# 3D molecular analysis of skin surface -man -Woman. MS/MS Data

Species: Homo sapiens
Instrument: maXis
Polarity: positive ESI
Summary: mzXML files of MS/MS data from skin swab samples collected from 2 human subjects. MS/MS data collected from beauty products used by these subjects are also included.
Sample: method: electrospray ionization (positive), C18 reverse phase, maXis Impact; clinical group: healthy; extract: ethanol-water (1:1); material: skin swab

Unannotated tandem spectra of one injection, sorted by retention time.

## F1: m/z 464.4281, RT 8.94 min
# MZ,rel. int.
113.1345,23
117.0884,25
127.1481,24
135.0034,39
151.1045,30
165.0942,23
199.1104,18
234.1741,20
251.1890,22
253.1991,24
255.2553,39
256.2738,25
313.3162,38
327.1240,20
342.0042,19
346.2906,22
408.1933,18
445.2755,19
447.4013,100
448.4071,50
450.4095,23
462.3604,23

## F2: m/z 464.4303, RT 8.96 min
# MZ,rel. int.
117.0887,13
135.0033,14
162.0475,19
177.1114,18
215.1440,22
225.0401,15
255.2713,13
256.2769,15
270.9845,18
281.0521,14
313.3096,41
314.2022,22
314.3201,25
359.0343,14
371.3563,14
399.0770,18
403.3907,13
447.4035,100
448.4045,45
449.4065,15
450.4438,18
461.2654,16

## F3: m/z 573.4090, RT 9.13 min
# MZ,rel. int.
109.0630,15
195.1149,15
224.9326,16
227.2008,14
247.1365,13
301.0816,16
317.1938,13
348.2338,15
375.2013,14
406.7870,15
417.9328,16
417.9897,15
437.1822,14
447.1882,16
464.0350,14
489.3653,13
542.3649,17
542.8470,15
570.4971,15
571.3483,13
571.4490,21
573.4152,100

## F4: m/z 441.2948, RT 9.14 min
# MZ,rel. int.
151.1535,7
207.1170,6
216.9842,7
217.1425,8
217.2100,8
233.0851,9
233.9853,10
263.2307,11
291.9287,9
316.1527,9
329.1248,7
331.9833,10
373.2343,10
375.2131,8
387.1100,10
392.9781,8
417.4124,11
439.2421,10
439.3155,9
439.3864,9
439.4880,10
441.2940,100

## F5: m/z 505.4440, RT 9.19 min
# MZ,rel. int.
111.1199,56
115.0754,53
117.0928,52
126.1314,50
127.1476,85
128.1510,55
155.1755,76
156.0667,52
156.9855,53
162.0248,47
189.0909,56
197.2257,100
255.2647,63
255.3062,48
270.2415,56
300.9920,70
313.3060,99
345.1029,51
373.2381,50
393.0650,50
459.1865,52
503.3213,55

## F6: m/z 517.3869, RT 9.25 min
# MZ,rel. int.
85.0617,18
120.9402,21
209.1210,20
233.1137,24
272.0538,16
315.0071,60
316.0112,28
334.9889,20
365.8849,19
386.0731,19
430.9175,24
438.0484,21
452.0668,23
455.2289,23
468.6683,17
471.8927,23
486.8901,17
514.4005,20
515.2877,21
515.3281,17
515.3578,36
517.3858,100

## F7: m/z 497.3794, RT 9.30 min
# MZ,rel. int.
80.9156,14
135.0031,12
225.1024,14
226.7597,14
226.9580,18
270.9742,12
294.9452,19
361.9471,17
406.2407,17
409.2023,13
455.3151,25
457.3790,13
458.9381,14
492.9370,14
494.3589,14
494.5668,67
494.7990,14
494.8356,19
495.3650,14
495.5605,38
495.8694,18
497.3795,100

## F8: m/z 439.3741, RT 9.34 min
# MZ,rel. int.
135.0086,9
185.1380,8
216.9107,5
237.7752,5
259.1169,5
268.1548,6
300.9883,7
307.3294,7
309.9867,7
315.0110,6
344.3192,8
350.9836,5
354.9131,6
357.3958,8
359.9059,4
361.0281,6
371.1683,5
422.4405,6
437.2356,16
437.3716,8
437.5192,6
439.3728,100

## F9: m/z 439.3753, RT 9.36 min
# MZ,rel. int.
147.0128,10
148.9811,10
202.9874,10
230.0020,8
237.9839,11
255.2074,11
262.9399,8
305.1805,8
313.9869,6
314.0327,8
314.9928,4
330.0060,10
342.9357,12
350.9909,8
363.7406,7
376.6674,8
381.2856,4
382.8299,9
406.2972,8
437.2335,54
437.3629,12
439.3770,100

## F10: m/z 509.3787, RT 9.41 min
# MZ,rel. int.
197.0767,3
216.0907,3
260.9397,2
271.1122,2
306.9736,3
314.3856,3
332.9119,2
398.1947,2
410.2502,3
439.2859,2
443.3539,3
444.2888,2
450.3331,3
469.3272,3
475.1657,3
493.3936,3
506.4016,6
507.2165,3
507.3311,14
507.4385,2
507.8106,3
509.3818,100

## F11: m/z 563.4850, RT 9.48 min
# MZ,rel. int.
111.1155,23
113.1322,21
127.1457,26
135.0032,28
197.2294,22
226.9478,49
255.2682,76
256.2894,24
282.2788,37
313.3084,51
314.9970,31
336.3484,21
362.9438,24
371.3445,23
479.0518,23
518.9527,22
560.3904,22
560.4919,27
561.0292,28
561.4139,100
561.7015,23
563.4846,32

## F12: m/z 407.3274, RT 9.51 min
# MZ,rel. int.
125.8899,4
135.0032,58
136.9992,11
181.1091,20
252.1485,5
268.9634,24
270.9760,100
272.0173,27
291.2996,11
292.9970,17
350.3387,31
359.8793,20
361.3153,30
404.7502,8
405.1306,24
405.1814,34
405.2154,30
405.3510,22
405.3830,31
407.3299,49

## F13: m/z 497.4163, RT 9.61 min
# MZ,rel. int.
125.0207,9
206.0957,10
216.1230,8
218.0054,11
242.2675,8
247.0145,10
262.1500,9
315.2155,11
359.0268,10
363.1565,9
454.2695,10
458.9175,9
467.3692,10
474.9274,8
478.2598,8
494.4988,8
494.5670,44
495.2809,9
495.3330,10
495.4109,8
495.5668,33
497.4143,100

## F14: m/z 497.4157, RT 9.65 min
# MZ,rel. int.
202.9902,21
226.9523,17
235.8457,19
268.2948,16
270.3131,14
290.0951,19
359.0228,34
361.0317,15
362.9249,14
383.9989,16
384.8456,15
455.3047,20
489.9683,20
493.0435,15
494.3657,21
494.5625,47
494.7242,28
495.2521,20
495.3131,18
495.4947,23
495.5695,71
497.4146,100

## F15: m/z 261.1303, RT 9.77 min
# MZ,rel. int.
114.9409,9
145.1224,8
187.0739,10
259.0854,9
259.1106,9
261.1300,100

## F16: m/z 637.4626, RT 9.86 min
# MZ,rel. int.
199.0934,9
217.1070,9
226.9515,9
232.9131,9
259.1040,9
309.2862,9
313.3031,9
344.2711,11
419.2395,10
434.9087,8
469.2797,11
510.7793,11
582.9515,9
598.3514,10
603.9309,10
624.1672,12
624.8834,11
634.4470,16
634.9908,13
635.1487,11
635.4822,10
637.4645,100

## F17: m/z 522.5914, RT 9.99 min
# MZ,rel. int.
106.0947,38
135.9970,30
166.0876,26
226.9516,35
250.0576,38
265.9885,30
270.3109,56
271.3283,27
282.0502,26
286.9478,33
298.3697,34
381.3087,27
408.9288,27
456.2606,33
476.9718,27
486.3624,29
501.7338,27
515.7206,30
520.3271,59
520.5905,30
520.8403,36
522.5912,100

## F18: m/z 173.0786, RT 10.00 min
# MZ,rel. int.
107.9642,31
114.9642,4
145.0718,32
173.0784,100

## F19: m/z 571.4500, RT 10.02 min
# MZ,rel. int.
142.9456,46
214.1556,50
246.0740,42
261.1422,46
303.0948,26
314.6964,35
319.3312,36
341.9085,40
406.9397,41
437.8650,28
439.1402,41
443.2913,32
527.2739,12
538.2802,38
546.3537,23
569.1954,31
569.3348,100
569.4550,35

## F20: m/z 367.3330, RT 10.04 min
# MZ,rel. int.
95.0853,48
165.1660,32
194.1128,37
199.0460,40
202.1692,50
215.1793,42
226.7693,31
227.1680,37
234.2321,38
246.2303,47
261.2488,39
262.0246,44
279.1871,34
295.2297,49
324.3215,55
326.8723,36
327.1884,31
361.4182,58
365.1044,96
365.1541,91
365.2800,32
367.3335,100

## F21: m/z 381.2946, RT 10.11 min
# MZ,rel. int.
103.0040,6
106.9267,38
107.9767,32
158.9640,20
175.9533,24
187.8423,23
229.1609,26
276.1591,27
295.1748,27
309.6681,3
315.0062,35
352.3647,22
378.3305,15
379.2601,20
379.2872,12
381.2954,100

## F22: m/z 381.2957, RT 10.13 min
# MZ,rel. int.
158.9611,31
161.0733,17
181.9454,30
184.8886,24
226.9604,23
242.9211,44
245.1128,21
288.9163,38
379.1546,22
379.2010,34
379.3289,36
379.6856,14
381.2961,100
